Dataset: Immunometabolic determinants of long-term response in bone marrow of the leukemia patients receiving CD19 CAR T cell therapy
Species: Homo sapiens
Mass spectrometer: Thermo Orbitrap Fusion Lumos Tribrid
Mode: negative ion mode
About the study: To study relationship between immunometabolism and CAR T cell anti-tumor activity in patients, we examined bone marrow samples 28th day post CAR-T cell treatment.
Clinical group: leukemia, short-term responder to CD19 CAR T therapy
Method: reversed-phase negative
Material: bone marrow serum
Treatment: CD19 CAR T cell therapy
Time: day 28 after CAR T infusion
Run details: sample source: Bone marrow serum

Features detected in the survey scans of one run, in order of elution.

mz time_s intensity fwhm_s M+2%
498.7842 810 7.5e5 12 24
229.8743 810 7.2e5 20 -
123.9464 810 6.2e5 18 -
285.9085 810 5.6e5 21 -
453.7868 810 5.3e5 12 44
420.8415 810 4.1e5 18 -
197.8898 810 3.9e5 12 -
188.9331 810 3.6e5 17 -
207.9186 810 3.4e5 13 -
297.8273 810 3.3e5 18 -
365.8843 810 3.1e5 25 -
482.7896 810 2.7e5 12 -
350.8583 810 2.1e5 21 -
136.8629 811 3.7e5 14 -
189.8581 811 2.3e5 10 -
187.8611 811 3.5e5 11 -
233.9308 812 7.8e5 26 -
209.9268 812 6.5e5 25 -
469.7815 812 2.5e5 14 -
219.8455 813 4.1e5 18 -
118.9268 813 3.0e5 6 -
434.1433 813 2.9e5 14 -
356.8305 813 2.4e5 19 -
199.8984 814 2.6e5 13 -
424.1146 814 5.3e5 9 32
414.0858 814 5.2e5 11 -
416.0828 814 3.1e5 11 -
197.9024 814 2.6e5 15 -
217.8655 815 1.0e6 12 -
242.8874 815 2.5e5 9 -
237.9304 815 2.4e5 20 -
122.8941 815 2.2e5 13 -
137.8990 815 2.1e5 20 -
135.9020 815 6.8e5 18 -
252.9163 815 4.1e5 10 -
219.8626 816 2.1e5 10 -
101.9411 817 8.5e5 21 -
213.9186 817 2.6e5 10 -
130.9365 818 2.7e5 12 -
296.6171 819 2.5e5 32 -
